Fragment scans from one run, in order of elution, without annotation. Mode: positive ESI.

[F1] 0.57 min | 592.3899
80.9471 53
164.9197 30
222.8777 100
224.8757 29
278.8985 20
280.8359 78
282.8336 48
290.8640 32
338.8528 26
340.7919 30

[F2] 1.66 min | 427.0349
241.1162 4
244.0793 4
257.0771 3
269.1117 75
271.1275 31
285.1055 5
299.1226 11
300.1294 6
409.1234 5
427.0338 100

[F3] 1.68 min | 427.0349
212.0547 3
241.1168 4
244.0799 3
269.1114 68
271.1271 28
285.1065 6
299.1212 10
300.1295 6
409.1183 5
427.0334 100

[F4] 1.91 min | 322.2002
248.0923 1
249.0876 1
276.0837 1
276.1267 1
277.1176 1
304.0796 2
304.1231 2
304.1609 1
305.1135 1
322.2012 100

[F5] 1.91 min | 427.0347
244.0792 4
269.1116 72
271.1273 28
285.1070 5
299.1223 11
300.1284 4
391.1099 4
409.1172 7
409.1693 4
427.0338 100

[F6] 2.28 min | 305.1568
195.0773 1
232.0956 1
259.1049 1
259.1434 5
261.0875 1
263.1028 1
277.1189 1
287.1009 4
287.1366 2
305.1531 100

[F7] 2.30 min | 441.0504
253.1161 4
258.0954 5
271.0912 4
283.1271 78
285.1426 36
297.1426 4
299.1217 8
313.1375 14
314.1458 5
441.0490 100

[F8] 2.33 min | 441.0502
226.0694 5
258.0955 5
283.1268 81
285.1425 41
297.1438 4
299.1208 7
313.1372 14
405.1253 5
423.1356 6
441.0486 100

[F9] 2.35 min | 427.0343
212.0543 3
241.1167 3
244.0797 4
269.1117 65
271.1272 27
285.1070 5
299.1215 12
300.1302 5
409.1156 3
427.0338 100

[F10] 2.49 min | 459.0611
72.0564 13
198.9606 100
201.0860 40
229.0809 7
231.0965 9
260.0991 48
261.1069 99
331.1486 10
427.0340 7
459.0558 6

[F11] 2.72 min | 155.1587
91.0536 16
92.0598 27
121.0973 73
155.1582 100

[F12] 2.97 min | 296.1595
124.0750 1
158.1167 1
162.1016 1
236.0909 1
250.1064 1
278.0999 2
278.1367 1
278.1769 1
296.1581 100

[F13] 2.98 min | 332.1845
286.1075 1
286.1429 1
304.1149 1
314.1043 2
314.1429 1
314.1745 1
315.1314 1
332.1830 100

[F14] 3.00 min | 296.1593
158.1170 1
162.1019 1
250.1058 1
278.1007 2
278.1347 1
278.1758 1
296.1589 100

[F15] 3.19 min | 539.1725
107.8868 4
184.0764 3
294.2291 4
356.7076 4
358.1245 3
375.2947 5
376.9934 3
489.1511 4
521.1998 10
539.1678 100

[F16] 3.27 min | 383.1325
184.0957 25
319.1214 10
323.1267 11
337.1418 18
347.1182 10
351.0357 10
351.1159 13
365.1299 39
365.1704 13
383.1277 100

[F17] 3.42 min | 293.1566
105.0328 4
171.1200 89
172.1234 7
275.1458 5
293.1561 100

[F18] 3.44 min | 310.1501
232.0953 9
246.1113 13
250.1057 12
264.1214 22
274.1079 8
278.0995 14
292.1154 60
292.1517 12
292.1907 11
310.1516 100

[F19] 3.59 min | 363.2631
346.1274 1
363.2623 100

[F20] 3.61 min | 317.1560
316.1632 10
316.1906 4
316.2265 2
317.1198 4
317.1547 100

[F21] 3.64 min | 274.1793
214.0840 1
228.1037 1
232.0972 1
242.0790 1
246.0758 1
246.1102 2
256.0971 1
274.1783 100

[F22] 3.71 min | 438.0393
152.0686 12
192.1007 16
238.1062 46
252.1213 54
265.1297 18
266.1369 100
296.1109 34
310.1259 21
311.1341 64
438.0377 34

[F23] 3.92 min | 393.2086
315.1319 20
333.1418 32
343.1238 32
347.1138 23
347.1566 50
361.1382 60
361.1756 26
375.1046 42
375.1530 100
375.1927 53

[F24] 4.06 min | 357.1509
208.1185 53
265.1210 57
269.1160 60
283.1302 66
297.1117 67
311.1270 100
311.1635 62
329.1402 65
339.1289 90
339.1668 96

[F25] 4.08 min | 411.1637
130.0850 10
337.1424 9
347.1567 10
351.1524 10
361.1387 10
365.1762 9
375.1477 13
379.1478 16
393.1688 17
411.1583 100

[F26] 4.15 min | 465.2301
319.1270 36
361.1337 29
387.1462 29
401.1607 33
405.1648 39
419.1650 36
421.1416 27
429.1525 27
433.1552 50
447.1671 100

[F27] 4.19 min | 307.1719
185.1355 100
186.1387 8
307.1716 75

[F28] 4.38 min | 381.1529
299.1272 9
317.1092 9
317.1383 14
321.1428 10
331.1250 13
335.1528 13
345.1325 12
349.1368 30
363.1462 29
381.1478 100

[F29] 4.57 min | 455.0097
127.0381 25
139.0297 20
153.0529 28
220.9535 100

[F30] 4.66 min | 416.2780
138.1273 4
177.1501 6
178.1572 4
190.1576 21
218.1882 4
274.2146 42
370.2728 4
380.2556 11
398.2665 100

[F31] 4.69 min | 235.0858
151.0382 1
161.0951 1
175.0741 2
175.1111 1
189.0895 1
189.1262 2
207.1160 1
217.0985 2
217.1193 2
235.0859 100

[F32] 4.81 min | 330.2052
286.2148 1
330.2048 100

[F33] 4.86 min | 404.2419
344.2201 78
345.2232 5
404.2375 100

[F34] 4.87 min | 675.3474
176.1060 30
177.1096 6
206.1161 3
216.1006 1
234.1110 4
601.3447 24
602.3480 21
603.3492 4
675.3446 100

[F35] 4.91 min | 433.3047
138.1274 15
170.1169 5
306.2426 5
415.2912 10
433.3070 100

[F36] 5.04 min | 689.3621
190.1216 27
191.1259 3
220.1320 10
221.1346 1
248.1267 21
249.1300 2
307.1635 2
615.3602 18
616.3631 7
689.3602 100

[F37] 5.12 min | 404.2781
304.2257 4
344.2203 55
345.2234 20
404.2830 100

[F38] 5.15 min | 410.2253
354.2407 5
392.2146 100
410.2235 44

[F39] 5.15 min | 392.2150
143.1171 2
159.1160 1
354.2410 3
355.2445 1
392.2150 100

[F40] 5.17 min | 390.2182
141.1086 4
390.2171 100

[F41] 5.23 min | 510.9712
127.0383 100
145.0483 50
151.8109 24
189.1217 23
276.9690 40
448.4261 25
473.2931 23
479.1477 47
493.1629 42
493.2039 47

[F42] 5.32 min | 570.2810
110.0956 33
454.2926 3
472.3029 100
570.2794 11

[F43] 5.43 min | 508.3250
110.0955 10
434.3240 16
472.3034 10
490.3131 80
508.3271 100

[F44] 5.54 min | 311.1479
187.1107 6
191.1053 9
205.1210 21
215.1054 10
233.1158 74
247.1308 7
251.1238 15
261.1104 10
265.1414 100
283.1306 6

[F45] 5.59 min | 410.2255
129.0268 1
154.0853 2
164.1060 1
236.1633 1
310.1728 1
372.2510 1
410.2253 100

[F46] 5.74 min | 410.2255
154.0853 1
164.1061 1
188.9081 1
310.1730 1
372.2508 1
410.2255 100

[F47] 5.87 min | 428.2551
252.1586 1
288.1349 1
392.2778 6
393.2809 2
428.2542 100

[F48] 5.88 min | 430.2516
252.1588 1
290.1319 1
392.2776 5
393.2811 2
394.2845 1
430.2516 100

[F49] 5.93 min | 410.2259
154.0854 1
164.1062 1
208.1322 1
310.1728 1
372.2515 1
380.2153 1
410.2256 100

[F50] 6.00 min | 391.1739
285.1464 5
313.1410 8
327.1562 6
331.1526 7
345.1670 10
355.1883 5
359.1458 6
373.1606 15
373.1989 5
391.1697 100

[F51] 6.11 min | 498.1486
218.1890 4
229.1813 10
270.2199 5
271.2280 100
272.2360 3
303.2176 14
329.1973 8
342.2046 4
371.2435 8

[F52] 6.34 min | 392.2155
354.2408 2
355.2441 1
392.2151 100

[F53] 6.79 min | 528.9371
127.0381 100
145.0487 46

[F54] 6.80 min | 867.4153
297.1216 100
299.1373 25
462.1984 39
527.2490 12
545.2585 18
557.2320 11
569.2357 27
583.2505 10
595.2498 10
831.3817 10

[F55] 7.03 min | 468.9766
169.0121 5
174.0665 12
175.0742 5
176.0772 1
186.0149 2
300.9699 1
324.0602 1
326.9494 1
342.0708 1
468.9750 100

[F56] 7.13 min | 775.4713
135.8732 4
539.3817 4
576.6797 5
679.4233 17
697.4373 72
715.4340 8
726.1928 7
739.4293 12
757.4583 100
775.4698 64

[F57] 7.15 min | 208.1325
193.0992 1
208.1320 100

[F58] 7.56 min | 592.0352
96.0798 5
240.1140 4
258.1237 24
354.1361 7
372.1466 100
373.1497 9
374.1438 39
454.0699 7
574.0224 5
592.0328 39

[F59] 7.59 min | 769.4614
353.1240 2
353.1667 2
673.4100 2
691.4282 8
692.4260 5
709.4374 45
710.4406 18
751.4531 4
752.4357 2
769.4590 100

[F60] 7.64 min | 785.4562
689.4062 3
690.4166 9
707.4199 6
708.4271 25
725.4337 26
726.4356 67
727.4435 8
767.4408 6
768.4442 16
785.4537 100

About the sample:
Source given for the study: environmental samples
Mass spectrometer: LTQ Orbitrap Elite
Material: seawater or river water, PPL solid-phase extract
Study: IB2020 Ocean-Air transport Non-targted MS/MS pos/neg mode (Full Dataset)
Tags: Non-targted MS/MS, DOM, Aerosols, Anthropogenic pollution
